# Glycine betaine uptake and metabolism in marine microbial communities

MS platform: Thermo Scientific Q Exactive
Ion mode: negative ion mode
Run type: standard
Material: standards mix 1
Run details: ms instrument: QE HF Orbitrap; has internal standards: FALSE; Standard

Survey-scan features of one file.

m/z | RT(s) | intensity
111.019 | 662 | 1.1e5
180.958 | 662 | 9.0e4
344.036 | 663 | 2.2e5
110.035 | 663 | 2.0e5
95.024 | 663 | 1.7e5
121.040 | 663 | 1.5e5
256.947 | 663 | 1.2e5
134.072 | 663 | 1.1e5
97.040 | 664 | 1.3e5
346.872 | 665 | 4.3e5
249.970 | 665 | 1.8e5
345.131 | 665 | 1.1e5
60.870 | 666 | 7.3e5
156.000 | 666 | 1.9e5
414.541 | 667 | 5.2e5
143.070 | 667 | 1.4e5
184.007 | 667 | 1.1e5
830.089 | 668 | 3.6e5
199.170 | 668 | 1.5e5
315.023 | 668 | 1.3e5
172.062 | 668 | 1.1e5
134.046 | 669 | 2.0e5
393.536 | 669 | 2.6e5
248.700 | 670 | 2.5e5
95.024 | 670 | 1.6e5
255.032 | 671 | 4.7e5
415.042 | 671 | 2.7e5
122.032 | 671 | 1.3e5
149.046 | 671 | 1.1e5
250.093 | 672 | 3.7e5
166.022 | 672 | 3.6e5
60.967 | 672 | 3.5e5
129.055 | 672 | 1.7e5
210.059 | 672 | 1.6e5
115.003 | 673 | 1.2e5
89.023 | 674 | 3.6e5
114.935 | 674 | 2.9e5
312.130 | 674 | 1.6e5
198.956 | 675 | 1.2e5
80.011 | 675 | 1.2e5
60.967 | 676 | 4.2e5
188.954 | 676 | 1.2e5
214.081 | 676 | 1.0e5
98.006 | 677 | 4.3e5
61.002 | 678 | 4.7e5
228.081 | 678 | 3.6e5
60.957 | 678 | 2.8e5
110.035 | 678 | 1.5e5
96.008 | 678 | 1.3e5
60.980 | 679 | 3.9e5
61.004 | 679 | 3.1e5
80.916 | 679 | 1.5e5
121.051 | 679 | 7.0e5
131.035 | 679 | 6.8e5
157.051 | 679 | 6.5e5
171.067 | 679 | 6.4e5
105.045 | 679 | 6.2e5
118.040 | 679 | 5.5e5
133.051 | 679 | 5.3e5
130.040 | 679 | 5.2e5
186.078 | 679 | 4.5e5
136.051 | 679 | 4.2e5
150.066 | 679 | 3.7e5
189.078 | 679 | 3.7e5
147.067 | 679 | 3.4e5
175.062 | 679 | 3.2e5
146.072 | 679 | 3.1e5
130.061 | 679 | 3.1e5
162.067 | 679 | 2.4e5
172.062 | 679 | 2.1e5
124.051 | 679 | 2.1e5
198.078 | 679 | 2.0e5
184.062 | 679 | 1.8e5
173.083 | 679 | 1.7e5
243.099 | 679 | 1.5e5
60.967 | 680 | 6.9e5
120.056 | 680 | 6.0e5
148.051 | 680 | 4.7e5
123.055 | 680 | 3.7e5
65.013 | 680 | 3.0e5
99.019 | 680 | 1.3e5
92.024 | 681 | 4.8e5
852.145 | 681 | 3.0e5
187.062 | 681 | 1.8e5
161.045 | 681 | 1.2e5
170.042 | 681 | 9.8e4
130.061 | 682 | 3.6e5
215.074 | 682 | 1.4e5
171.138 | 683 | 1.5e5
129.091 | 684 | 2.1e5
194.042 | 684 | 1.3e5
426.071 | 685 | 3.3e5
137.023 | 686 | 2.9e5
284.268 | 686 | 1.3e5
61.004 | 688 | 2.4e5
210.059 | 688 | 1.6e5
155.034 | 689 | 1.3e5
184.007 | 689 | 1.1e5
111.044 | 689 | 1.5e5
93.033 | 690 | 5.7e5
132.056 | 691 | 7.3e5
213.025 | 691 | 1.2e5
310.090 | 693 | 2.1e5
143.556 | 694 | 2.7e5
60.870 | 695 | 7.1e5
228.001 | 695 | 2.0e5
267.072 | 696 | 6.1e5
123.901 | 696 | 3.6e5
118.050 | 697 | 5.8e5
256.096 | 697 | 4.4e5
63.999 | 697 | 1.8e5
156.000 | 697 | 1.1e5
162.067 | 698 | 1.2e5
74.024 | 698 | 1.0e5
197.022 | 698 | 2.9e5
61.998 | 698 | 1.9e5
237.002 | 698 | 1.3e5
319.100 | 699 | 1.7e5
272.925 | 699 | 1.2e5
60.980 | 700 | 3.1e5
78.958 | 700 | 1.9e5
144.056 | 700 | 1.2e5
85.028 | 700 | 1.1e5
337.906 | 701 | 5.3e5
180.958 | 702 | 1.2e5
61.010 | 703 | 2.0e5
125.899 | 703 | 1.5e5
210.059 | 703 | 1.1e5
189.077 | 704 | 2.0e5
88.003 | 704 | 1.8e5
74.024 | 704 | 1.7e5
89.023 | 704 | 1.0e5
127.050 | 705 | 1.9e5
115.003 | 705 | 1.2e5
83.024 | 706 | 7.6e5
91.029 | 706 | 7.0e5
145.051 | 706 | 6.0e5
68.013 | 706 | 2.3e5
175.061 | 706 | 2.1e5
111.055 | 706 | 2.0e5
138.066 | 706 | 1.9e5
113.035 | 706 | 1.7e5
280.104 | 706 | 1.4e5
96.008 | 706 | 1.2e5
130.040 | 707 | 5.9e5
157.051 | 707 | 5.0e5
120.056 | 707 | 4.8e5
118.040 | 707 | 4.6e5
131.035 | 707 | 4.4e5
148.051 | 707 | 4.4e5
105.045 | 707 | 4.2e5
133.051 | 707 | 4.0e5
171.067 | 707 | 3.9e5
159.067 | 707 | 3.6e5
122.035 | 707 | 3.5e5
186.078 | 707 | 3.4e5
134.035 | 707 | 3.3e5
146.071 | 707 | 2.5e5
144.056 | 707 | 2.2e5
110.035 | 707 | 2.0e5
191.975 | 707 | 1.3e5
138.019 | 708 | 1.3e5
131.045 | 709 | 6.0e5
61.036 | 710 | 2.7e5
766.109 | 710 | 2.5e5
61.009 | 710 | 2.4e5
331.115 | 710 | 1.5e5
61.017 | 711 | 6.1e5
363.079 | 711 | 1.8e5
213.073 | 711 | 1.6e5
211.037 | 712 | 2.1e5
72.008 | 712 | 1.4e5
382.551 | 714 | 4.3e5
61.027 | 714 | 3.0e5
63.999 | 714 | 1.8e5
171.138 | 714 | 1.5e5
116.933 | 714 | 1.5e5
60.967 | 715 | 7.3e5
123.901 | 715 | 3.4e5
228.036 | 715 | 1.9e5
228.003 | 715 | 1.9e5
129.055 | 715 | 1.7e5
128.034 | 716 | 5.4e5
170.045 | 716 | 2.2e5
393.536 | 717 | 1.6e5
60.870 | 717 | 7.0e5
144.066 | 717 | 3.3e5
80.916 | 717 | 1.3e5
808.119 | 718 | 1.1e5
60.973 | 719 | 1.7e5
80.011 | 719 | 1.3e5
100.039 | 719 | 1.2e5
125.899 | 719 | 1.2e5
61.005 | 721 | 2.7e5
180.957 | 722 | 1.3e5
272.925 | 722 | 1.3e5
184.937 | 723 | 1.8e5
238.949 | 723 | 1.0e5
136.051 | 724 | 7.5e5
92.024 | 724 | 6.9e5
148.051 | 724 | 5.9e5
134.035 | 724 | 5.7e5
186.078 | 724 | 5.1e5
157.051 | 724 | 5.1e5
95.024 | 724 | 4.5e5
123.055 | 724 | 4.3e5
82.040 | 724 | 4.2e5
162.067 | 724 | 3.6e5
124.051 | 724 | 3.5e5
110.035 | 724 | 2.8e5
121.040 | 724 | 2.6e5
198.078 | 724 | 2.6e5
99.019 | 724 | 2.3e5
125.035 | 724 | 2.2e5
114.019 | 724 | 1.8e5
146.071 | 724 | 1.7e5
214.080 | 724 | 1.2e5
121.051 | 727 | 6.2e5
131.035 | 727 | 5.5e5
130.040 | 727 | 5.3e5
118.040 | 727 | 5.1e5
122.035 | 727 | 4.7e5
133.051 | 727 | 4.5e5
159.067 | 727 | 3.8e5
90.009 | 727 | 2.9e5
74.024 | 727 | 2.8e5
172.062 | 727 | 2.8e5
187.062 | 727 | 2.2e5
144.056 | 727 | 2.1e5
160.051 | 727 | 1.6e5
119.024 | 727 | 1.4e5
202.073 | 727 | 1.4e5
89.023 | 727 | 9.5e4
104.034 | 728 | 3.0e5
215.074 | 728 | 1.7e5
63.999 | 728 | 1.4e5
183.067 | 728 | 1.0e5
256.947 | 728 | 9.7e4
92.024 | 730 | 7.4e5
65.013 | 730 | 6.7e5
190.073 | 730 | 9.6e4
249.970 | 731 | 1.4e5
199.170 | 731 | 1.4e5
92.049 | 731 | 9.8e4
226.018 | 732 | 1.4e5
102.055 | 733 | 5.2e5
128.034 | 733 | 4.2e5
168.027 | 733 | 2.2e5
228.002 | 733 | 1.9e5
202.003 | 733 | 1.3e5
96.008 | 733 | 1.0e5
60.870 | 734 | 7.0e5
186.025 | 734 | 4.4e5
214.080 | 734 | 1.4e5
61.998 | 735 | 2.0e5
60.974 | 735 | 1.4e5
147.048 | 736 | 2.1e5
103.998 | 739 | 5.1e5
382.551 | 739 | 1.3e5
156.000 | 739 | 1.2e5
245.087 | 740 | 4.7e5
98.024 | 740 | 4.6e5
227.998 | 740 | 2.0e5
221.999 | 740 | 1.7e5
166.054 | 740 | 1.5e5
114.935 | 741 | 2.8e5
343.064 | 741 | 2.5e5
61.017 | 742 | 6.8e5
78.958 | 742 | 2.1e5
85.028 | 742 | 1.7e5
383.044 | 742 | 1.3e5
86.516 | 743 | 1.5e5
60.967 | 744 | 6.0e5
112.039 | 744 | 5.8e5
214.048 | 744 | 2.1e5
263.097 | 744 | 1.5e5
94.992 | 745 | 4.1e5
172.010 | 745 | 1.5e5
110.984 | 745 | 9.0e4
61.027 | 746 | 3.3e5
65.013 | 747 | 7.6e5
88.039 | 747 | 2.6e5
176.025 | 747 | 2.2e5
119.024 | 747 | 1.0e5
125.899 | 747 | 9.8e4
80.011 | 749 | 1.3e5
117.928 | 749 | 1.1e5
120.056 | 749 | 3.9e5
60.973 | 749 | 2.2e5
172.062 | 749 | 1.9e5
216.089 | 749 | 1.2e5
136.051 | 750 | 7.5e5
92.024 | 750 | 7.4e5
68.013 | 750 | 7.3e5
163.062 | 750 | 6.4e5
131.035 | 750 | 5.7e5
150.066 | 750 | 4.9e5
90.009 | 750 | 4.8e5
107.024 | 750 | 4.6e5
61.004 | 750 | 4.3e5
81.045 | 750 | 4.2e5
95.024 | 750 | 3.8e5
110.035 | 750 | 3.8e5
171.067 | 750 | 3.8e5
114.019 | 750 | 2.4e5
99.019 | 750 | 2.3e5
97.040 | 750 | 2.2e5
121.040 | 750 | 2.2e5
173.046 | 750 | 1.8e5
72.008 | 750 | 1.2e5
61.017 | 751 | 7.1e5
115.003 | 751 | 9.1e4
73.028 | 753 | 5.4e5
147.029 | 753 | 3.3e5
88.003 | 753 | 1.6e5
112.998 | 753 | 1.5e5
171.138 | 753 | 1.3e5
214.081 | 754 | 1.9e5
61.027 | 755 | 3.5e5
210.059 | 755 | 1.4e5
78.918 | 755 | 9.9e4
114.935 | 756 | 2.9e5
124.051 | 756 | 2.3e5
89.023 | 756 | 1.0e5
131.035 | 758 | 5.5e5
99.008 | 758 | 1.8e5
61.027 | 760 | 3.5e5
272.924 | 760 | 1.4e5
228.000 | 763 | 2.1e5
171.006 | 763 | 2.1e5
61.010 | 763 | 1.6e5
206.952 | 764 | 3.0e5
143.070 | 765 | 1.1e5
188.954 | 766 | 1.5e5
109.941 | 766 | 1.5e5
269.044 | 766 | 1.3e5
156.000 | 766 | 1.2e5
68.013 | 767 | 6.6e5
82.029 | 767 | 5.9e5
92.024 | 767 | 5.3e5
136.051 | 767 | 4.6e5
94.992 | 767 | 4.4e5
82.040 | 767 | 3.9e5
134.035 | 767 | 3.8e5
111.055 | 767 | 3.7e5
147.067 | 767 | 3.2e5
66.009 | 767 | 3.1e5
138.066 | 767 | 3.1e5
110.035 | 767 | 2.5e5
61.998 | 767 | 2.3e5
99.019 | 767 | 2.0e5
114.019 | 767 | 1.8e5
210.059 | 767 | 1.6e5
161.046 | 767 | 1.3e5
100.039 | 767 | 1.1e5
144.056 | 768 | 1.5e5
238.949 | 769 | 1.7e5
63.999 | 769 | 1.6e5
208.950 | 769 | 1.2e5
60.870 | 770 | 7.6e5
74.024 | 770 | 1.6e5
184.937 | 771 | 1.8e5
171.138 | 773 | 1.5e5
116.933 | 775 | 1.7e5
215.074 | 775 | 1.6e5
272.925 | 776 | 1.6e5
94.992 | 777 | 4.1e5
239.017 | 777 | 2.5e5
60.978 | 777 | 2.2e5
198.956 | 777 | 1.6e5
174.941 | 777 | 1.0e5
122.024 | 778 | 6.3e5
221.972 | 778 | 7.3e5
100.039 | 778 | 7.5e4
61.036 | 779 | 2.6e5
271.105 | 779 | 2.6e5
138.066 | 780 | 1.6e5
95.024 | 780 | 1.5e5
129.091 | 780 | 1.4e5
205.994 | 780 | 1.1e5
213.073 | 781 | 1.5e5
188.954 | 781 | 1.1e5
143.070 | 781 | 9.5e4
137.035 | 781 | 8.4e4
71.013 | 782 | 3.0e5
166.014 | 782 | 1.4e5
198.078 | 782 | 1.1e5
99.019 | 783 | 1.4e5
146.072 | 783 | 1.1e5
98.966 | 784 | 1.5e5
114.935 | 785 | 2.3e5
166.054 | 786 | 1.2e5
61.027 | 787 | 3.2e5
227.996 | 787 | 2.3e5
80.011 | 787 | 1.6e5
94.992 | 788 | 4.4e5
61.002 | 788 | 3.7e5
61.010 | 788 | 2.0e5
373.545 | 788 | 1.3e5
89.023 | 789 | 1.8e5
